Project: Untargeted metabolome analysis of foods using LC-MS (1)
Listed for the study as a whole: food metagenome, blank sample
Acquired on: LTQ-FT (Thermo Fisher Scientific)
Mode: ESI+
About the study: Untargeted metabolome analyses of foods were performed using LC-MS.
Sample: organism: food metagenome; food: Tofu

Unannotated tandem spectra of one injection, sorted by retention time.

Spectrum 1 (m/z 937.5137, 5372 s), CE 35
339.3439; 19 | 373.9072; 13 | 418.2968; 35 | 535.3846; 20 |
593.4559; 16 | 638.4257; 34 | 641.7126; 25 | 650.4258; 15 |
669.0097; 4 | 702.3129; 22 | 703.4416; 40 | 727.3455; 10 |
728.2864; 7 | 737.5085; 22 | 760.4311; 17 | 761.2127; 16 |
762.1423; 31 | 763.4631; 26 | 802.5994; 32 | 804.3654; 21 |
821.7481; 10 | 848.2648; 33 | 861.3698; 13 | 866.8824; 80 |
902.0270; 22 | 902.6893; 23 | 908.8210; 15 | 919.6671; 100 |
920.3318; 54 | 921.1536; 8

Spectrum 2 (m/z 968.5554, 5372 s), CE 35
330.9929; 33 | 359.2636; 29 | 431.4952; 99 | 439.3475; 68 |
441.2242; 64 | 542.3394; 50 | 571.2184; 27 | 579.5746; 77 |
581.1392; 59 | 586.4442; 40 | 787.1996; 68 | 832.6346; 69 |
932.5377; 23 | 950.7607; 100

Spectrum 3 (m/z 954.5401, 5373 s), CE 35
331.1240; 23 | 475.1289; 7 | 549.3052; 5 | 606.8678; 4 |
611.6566; 10 | 660.7247; 9 | 693.6345; 9 | 700.6368; 23 |
720.6277; 16 | 726.6927; 13 | 809.2788; 7 | 825.4744; 7 |
832.5073; 5 | 833.3735; 15 | 834.8303; 10 | 891.8675; 5 |
917.7180; 34 | 935.6945; 100 | 936.9135; 30

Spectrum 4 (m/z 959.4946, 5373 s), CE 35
425.1167; 5 | 485.2291; 17 | 503.2959; 6 | 797.5909; 18 |
839.6698; 4 | 899.5584; 100 | 900.6512; 22

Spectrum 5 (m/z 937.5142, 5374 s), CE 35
316.9997; 4 | 383.4260; 6 | 416.9052; 13 | 446.2825; 11 |
461.7091; 4 | 490.3383; 12 | 535.2552; 6 | 541.5226; 14 |
608.5345; 4 | 650.3182; 11 | 666.5338; 6 | 686.8216; 17 |
735.5475; 7 | 746.7510; 19 | 784.1442; 17 | 833.7559; 5 |
875.9775; 27 | 880.4041; 23 | 889.2194; 5 | 902.4418; 100 |
920.4479; 9 | 921.3870; 14

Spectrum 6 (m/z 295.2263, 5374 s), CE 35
277.0960; 100

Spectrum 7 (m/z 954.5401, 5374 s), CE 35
397.2362; 47 | 420.3069; 26 | 617.2224; 100 | 655.7413; 36 |
660.8283; 23 | 675.2768; 43 | 738.7698; 32 | 751.1597; 13 |
759.5527; 13 | 780.8029; 30 | 797.3415; 14 | 814.1029; 32 |
814.7828; 11 | 836.8951; 20 | 855.5974; 23 | 869.3139; 10 |
874.4199; 35 | 894.6790; 28 | 895.6407; 55 | 896.7828; 67 |
912.1519; 26 | 937.8066; 27 | 938.6389; 48

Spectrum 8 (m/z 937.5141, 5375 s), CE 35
265.2675; 15 | 328.0957; 20 | 464.0646; 11 | 521.6504; 9 |
533.8156; 14 | 595.4769; 8 | 605.5792; 9 | 661.9786; 53 |
700.0244; 18 | 702.6216; 28 | 733.6519; 22 | 746.2469; 12 |
763.5385; 18 | 776.1223; 12 | 781.1951; 57 | 802.3109; 18 |
808.2922; 33 | 815.7136; 9 | 817.7150; 15 | 819.3425; 10 |
848.4493; 10 | 879.6346; 33 | 900.3300; 13 | 920.1239; 46 |
921.2684; 100 | 923.0567; 15

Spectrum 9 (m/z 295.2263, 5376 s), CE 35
179.0920; 3 | 277.1039; 100

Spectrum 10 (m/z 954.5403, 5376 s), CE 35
392.9973; 12 | 395.4863; 28 | 403.2623; 35 | 650.8943; 8 |
713.4839; 17 | 751.4013; 16 | 775.5004; 21 | 834.7408; 8 |
835.3993; 9 | 836.5305; 15 | 837.6331; 7 | 895.5836; 100 |
917.0963; 9 | 918.9263; 26 | 937.5557; 26

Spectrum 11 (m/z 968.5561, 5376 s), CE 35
317.1154; 5 | 331.0134; 100 | 380.8705; 12 | 417.2706; 20 |
434.8696; 25 | 439.1389; 43 | 457.3521; 67 | 485.1217; 17 |
496.9914; 21 | 553.2668; 9 | 565.6465; 10 | 630.3234; 16 |
697.1648; 18 | 704.2328; 16 | 829.2060; 13 | 843.9461; 16 |
883.5764; 26 | 895.2272; 11 | 898.4657; 33 | 904.3789; 51 |
905.6422; 29 | 908.4178; 11 | 909.7993; 12 | 918.4073; 13 |
919.3431; 17 | 922.6826; 27 | 933.7097; 12 | 950.6725; 5 |
959.4962; 57

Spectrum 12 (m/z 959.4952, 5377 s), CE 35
371.2285; 4 | 425.2252; 5 | 485.1986; 10 | 486.1423; 6 |
503.3533; 9 | 738.5342; 4 | 797.5632; 11 | 798.6193; 11 |
839.5598; 3 | 840.7275; 4 | 899.5356; 71 | 900.5735; 100 |
901.5779; 11

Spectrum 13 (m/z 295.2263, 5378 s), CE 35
277.1435; 100

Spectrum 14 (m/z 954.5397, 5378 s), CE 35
358.3932; 19 | 383.1748; 10 | 583.5208; 6 | 653.5100; 13 |
738.5480; 22 | 793.5875; 11 | 796.5965; 37 | 797.7105; 4 |
798.5016; 6 | 802.4691; 26 | 814.4940; 18 | 825.4901; 8 |
867.4982; 7 | 895.1954; 100 | 896.4348; 17 | 920.8470; 10 |
936.6279; 26

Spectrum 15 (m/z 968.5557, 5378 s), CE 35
331.1224; 10 | 403.3533; 30 | 405.3965; 23 | 421.2843; 76 |
439.3906; 100 | 440.9059; 25 | 641.4420; 11 | 656.4562; 30 |
669.6999; 27 | 673.9857; 16 | 704.4093; 43 | 747.6938; 64 |
865.0856; 10 | 870.4155; 20 | 882.3966; 28 | 883.6287; 20 |
901.1224; 54 | 919.0694; 36 | 937.0948; 86 | 946.4276; 50 |
950.8356; 22

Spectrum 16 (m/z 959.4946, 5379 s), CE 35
371.1403; 6 | 425.2155; 6 | 485.2305; 19 | 486.3110; 6 |
503.3120; 8 | 797.5342; 11 | 798.5797; 12 | 839.7375; 6 |
840.5244; 5 | 899.5683; 93 | 900.5887; 100 | 901.6760; 13

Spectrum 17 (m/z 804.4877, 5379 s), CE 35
373.1251; 7 | 417.0933; 5 | 549.1664; 5 | 654.9573; 5 |
683.3447; 11 | 743.3358; 4 | 787.3012; 100

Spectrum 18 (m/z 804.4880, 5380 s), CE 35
373.2480; 8 | 416.9850; 4 | 683.2816; 18 | 699.4649; 4 |
786.4327; 7 | 787.3711; 100

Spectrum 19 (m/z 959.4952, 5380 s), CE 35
371.1876; 5 | 425.1529; 7 | 485.1660; 17 | 486.1863; 4 |
503.2898; 8 | 797.5231; 12 | 798.6396; 13 | 839.5539; 5 |
840.6266; 4 | 899.6155; 100 | 900.5500; 94 | 901.5855; 10

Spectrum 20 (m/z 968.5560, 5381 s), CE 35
330.8407; 63 | 337.2251; 13 | 395.1201; 9 | 439.9448; 75 |
441.9692; 46 | 446.0814; 8 | 457.4543; 45 | 554.4827; 32 |
643.4612; 34 | 689.5905; 18 | 805.2921; 7 | 820.8453; 7 |
888.8004; 21 | 902.1413; 14 | 914.9444; 29 | 915.6678; 21 |
920.0582; 19 | 925.1194; 41 | 933.8172; 9 | 936.9745; 10 |
937.6454; 100 | 950.1360; 90

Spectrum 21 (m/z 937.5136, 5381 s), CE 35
319.3593; 9 | 333.0472; 15 | 421.3562; 16 | 575.5992; 11 |
582.2534; 12 | 588.4678; 8 | 611.5610; 9 | 624.7733; 29 |
645.2244; 12 | 722.7056; 36 | 726.4249; 5 | 772.6711; 8 |
773.6364; 7 | 777.7307; 12 | 803.3218; 7 | 809.9778; 8 |
838.5026; 11 | 877.5165; 5 | 895.1195; 13 | 901.9712; 20 |
903.3816; 100 | 920.8766; 56

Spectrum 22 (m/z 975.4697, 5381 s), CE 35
457.5272; 100 | 541.8021; 41 | 663.1192; 54 | 915.5551; 44 |
957.8610; 68

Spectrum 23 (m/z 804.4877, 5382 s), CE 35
373.2287; 11 | 401.0498; 4 | 417.1230; 3 | 683.2664; 18 |
743.4231; 4 | 768.6552; 5 | 787.2484; 100

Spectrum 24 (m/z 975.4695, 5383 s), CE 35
500.9691; 25 | 639.2531; 53 | 683.8280; 54 | 703.0533; 20 |
731.5921; 100 | 846.2540; 54 | 874.6762; 26 | 885.1486; 36 |
915.3079; 73 | 915.9647; 34 | 920.5773; 68 | 928.9236; 19 |
956.5919; 87 | 957.6070; 46 | 959.3447; 29

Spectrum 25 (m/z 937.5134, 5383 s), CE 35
382.2462; 23 | 510.5554; 100 | 571.6098; 28 | 639.5666; 41 |
641.4102; 49 | 650.7661; 21 | 654.6107; 28 | 677.8499; 31 |
743.3237; 30 | 744.6678; 44 | 777.5736; 24 | 845.5086; 91 |
853.6628; 53 | 874.7997; 25 | 903.4708; 37 | 921.5453; 23 |
923.1835; 61

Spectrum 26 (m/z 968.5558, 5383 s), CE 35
281.2962; 27 | 315.3024; 57 | 330.9245; 55 | 331.8506; 28 |
339.2403; 16 | 358.4176; 23 | 382.4714; 24 | 422.3541; 71 |
439.7680; 77 | 444.9189; 10 | 572.0970; 16 | 643.2932; 100 |
703.5416; 46 | 775.0184; 33 | 779.8201; 12 | 806.8160; 10 |
807.7149; 30 | 830.9728; 85 | 840.3577; 48 | 841.6791; 38 |
919.9324; 95 | 936.4063; 42 | 937.3541; 35

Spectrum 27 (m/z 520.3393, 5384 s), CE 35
184.0390; 14 | 326.0972; 3 | 502.4608; 100

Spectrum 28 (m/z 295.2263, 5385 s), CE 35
196.9501; 4 | 221.0968; 4 | 225.1338; 3 | 237.2804; 4 |
239.1670; 17 | 251.1651; 4 | 255.2925; 3 | 279.1685; 100

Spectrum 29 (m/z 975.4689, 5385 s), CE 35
363.1373; 12 | 501.2239; 18 | 630.1978; 20 | 645.8343; 100 |
675.9813; 54 | 719.5412; 20 | 773.6606; 32 | 814.6647; 49 |
868.9752; 64 | 895.5004; 90 | 915.5436; 69 | 917.6450; 15 |
930.5925; 50 | 932.7807; 42 | 938.4266; 58 | 957.1353; 12

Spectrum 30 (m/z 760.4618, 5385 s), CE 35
373.2882; 4 | 417.0661; 3 | 636.9964; 4 | 639.2056; 13 |
699.2411; 4 | 742.6484; 10 | 743.3317; 100

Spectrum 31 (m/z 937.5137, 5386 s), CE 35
296.2483; 51 | 331.6805; 92 | 444.3965; 11 | 463.7154; 17 |
562.1428; 25 | 571.8296; 56 | 626.5556; 29 | 689.2903; 26 |
744.9891; 95 | 777.5837; 24 | 781.3371; 26 | 782.2009; 63 |
805.9268; 100 | 816.7972; 13 | 867.5409; 97 | 903.3921; 88 |
921.6114; 62 | 922.3466; 13

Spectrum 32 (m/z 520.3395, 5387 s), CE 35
184.0462; 17 | 502.4077; 100

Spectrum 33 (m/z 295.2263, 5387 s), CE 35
221.2163; 5 | 239.1890; 20 | 279.1264; 100

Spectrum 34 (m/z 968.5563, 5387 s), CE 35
330.3033; 30 | 420.2031; 31 | 421.4056; 91 | 439.2314; 27 |
440.2166; 23 | 457.4244; 58 | 516.7188; 19 | 528.9874; 24 |
543.6375; 44 | 553.3947; 22 | 577.0643; 19 | 609.3188; 100 |
623.7148; 25 | 693.7950; 68 | 695.9583; 45 | 709.4744; 33 |
794.8047; 52 | 823.9656; 45 | 866.2748; 46 | 901.7880; 20 |
909.5815; 68 | 920.1046; 94 | 937.1912; 77 | 951.6030; 61 |
952.5455; 26

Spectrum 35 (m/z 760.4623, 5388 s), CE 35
373.3408; 7 | 416.8264; 4 | 639.3362; 13 | 655.2454; 3 |
699.3120; 3 | 743.2186; 100

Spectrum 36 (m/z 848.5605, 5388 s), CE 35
249.1173; 4 | 373.2801; 12 | 375.3680; 4 | 417.0750; 5 |
593.0905; 7 | 672.0883; 6 | 683.2575; 3 | 690.3033; 32 |
727.2787; 7 | 730.3034; 44 | 747.4103; 4 | 748.5737; 8 |
776.5836; 4 | 786.8262; 4 | 789.4003; 6 | 793.4000; 6 |
794.5915; 14 | 812.5089; 60 | 829.8160; 10 | 830.5405; 100 |
831.2761; 75

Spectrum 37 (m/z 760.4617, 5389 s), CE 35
309.2047; 4 | 355.3663; 3 | 373.1016; 4 | 417.0886; 3 |
489.2182; 3 | 533.3652; 4 | 566.8084; 3 | 639.2961; 12 |
655.3649; 6 | 725.1650; 3 | 743.3022; 100

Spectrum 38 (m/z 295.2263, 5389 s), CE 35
196.9102; 4 | 221.1368; 4 | 237.1609; 4 | 239.0928; 22 |
257.1272; 3 | 279.1318; 100

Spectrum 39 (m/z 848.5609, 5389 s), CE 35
265.2628; 6 | 295.2078; 5 | 373.4454; 12 | 417.2453; 9 |
488.9484; 10 | 518.5936; 5 | 529.2585; 4 | 549.4943; 3 |
577.6320; 6 | 607.1375; 4 | 621.5350; 4 | 655.6890; 4 |
690.3519; 68 | 699.7585; 5 | 701.4639; 4 | 707.6291; 11 |
712.2901; 13 | 719.5936; 14 | 725.0012; 3 | 727.3762; 26 |
729.5179; 4 | 730.5367; 24 | 746.2459; 4 | 747.5989; 12 |
748.6179; 6 | 787.1913; 5 | 789.4256; 14 | 794.7610; 15 |
811.4937; 5 | 812.5743; 68 | 829.6999; 29 | 830.5065; 96 |
831.3040; 100 | 831.9090; 4

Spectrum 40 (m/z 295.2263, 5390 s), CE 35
278.1031; 100 | 279.2057; 6
